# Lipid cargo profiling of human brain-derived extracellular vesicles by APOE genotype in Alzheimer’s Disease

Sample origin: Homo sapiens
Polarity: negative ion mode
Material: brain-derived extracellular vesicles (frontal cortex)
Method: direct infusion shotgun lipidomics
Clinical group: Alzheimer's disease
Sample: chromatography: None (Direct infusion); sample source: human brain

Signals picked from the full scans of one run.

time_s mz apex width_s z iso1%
31 745.503 1.7e5 34 - -
31 803.564 1.5e5 31 - -
31 721.504 1.4e5 32 - -
33 796.561 2.6e5 3 - -
39 708.438 1.4e5 9 - -
40 918.670 1.4e5 11 - -
41 888.566 2.5e5 8 - -
41 808.528 1.5e5 7 - -
47 901.547 1.5e5 17 - -
49 619.416 1.4e5 21 - -
50 738.503 2.0e5 14 - -
53 862.636 1.7e5 11 - -
53 783.467 1.8e5 15 - -
53 877.628 1.5e5 15 - -
54 848.639 3.1e5 13 - -
54 764.557 1.4e5 15 - -
54 892.646 1.4e5 12 - -
55 827.493 1.7e5 27 - -
55 651.388 4.3e5 17 - -
55 846.550 2.3e5 17 - -
55 723.479 2.0e5 10 - -
55 681.504 1.7e5 17 1 36
55 609.358 1.4e5 15 - -
56 909.551 2.2e5 17 - -
56 919.639 1.8e5 12 - -
56 808.550 3.9e5 11 - -
56 739.534 3.3e5 17 - -
56 933.654 3.0e5 17 - -
56 840.568 1.9e5 16 - -
56 874.655 1.7e5 17 - -
57 774.530 2.2e5 17 - -
57 812.509 1.4e5 10 1 48
59 784.551 3.1e5 17 - -
59 802.522 2.0e5 10 - -
59 712.487 1.9e5 11 - -
59 608.366 1.7e5 15 - -
59 845.568 1.5e5 17 - -
59 803.564 1.5e5 10 - -
59 745.559 1.4e5 2 - -
59 696.419 1.4e5 15 - -
60 840.575 1.8e5 17 - -
64 934.539 1.5e5 5 - -
64 843.595 1.4e5 4 - -
65 913.582 3.0e5 5 - -
65 859.534 1.8e5 4 - -
65 674.485 1.5e5 5 - -
66 888.567 2.4e5 4 - -
66 737.494 2.0e5 5 - -
66 739.004 1.7e5 3 1 32
69 712.487 1.8e5 9 - -
69 674.485 1.4e5 9 - -
70 724.989 2.7e5 5 - -
70 791.557 1.8e5 5 - -
70 772.551 1.5e5 5 - -
72 673.482 2.8e5 7 - -
72 727.508 1.8e5 7 - -
72 864.651 1.7e5 3 - -
72 783.467 1.7e5 3 - -
72 901.546 1.5e5 3 - -
72 815.565 2.7e5 6 - -
72 747.498 2.5e5 5 1 41
72 699.497 2.5e5 13 - -
72 739.441 2.4e5 3 - -
72 933.536 2.1e5 3 - -
72 800.545 2.0e5 3 - -
72 774.530 2.0e5 3 - -
72 723.479 1.6e5 5 - -
72 808.527 1.5e5 3 - -
72 653.385 1.5e5 5 - -
72 840.574 1.4e5 3 - -
72 852.576 1.4e5 4 - -
75 884.538 2.7e5 8 - -
78 866.592 1.8e5 7 - -
79 836.541 1.1e6 4 - -
79 701.513 7.5e5 4 - -
79 812.546 5.5e5 4 1 54
79 773.535 4.6e5 4 - -
79 883.535 4.4e5 4 - -
79 931.520 3.0e5 4 1 55
79 724.487 2.9e5 8 - -
79 802.561 2.8e5 4 - -
79 848.545 2.1e5 6 - -
79 888.566 2.0e5 4 - -
79 913.582 2.0e5 3 - -
79 842.592 1.8e5 5 1 56
79 840.573 1.8e5 7 - -
79 713.495 1.8e5 4 - -
79 833.519 1.7e5 3 - -
79 798.553 1.7e5 4 - -
79 825.549 1.7e5 4 - -
79 827.494 1.6e5 5 - -
79 862.637 1.5e5 2 1 65
79 879.608 1.4e5 4 - -
79 917.541 1.4e5 5 1 67
79 795.598 1.4e5 4 - -
80 863.566 5.2e5 7 - -
80 903.643 4.4e5 7 - -
80 918.635 3.3e5 4 1 62
80 796.561 3.0e5 4 - -
80 725.997 2.8e5 13 1 73
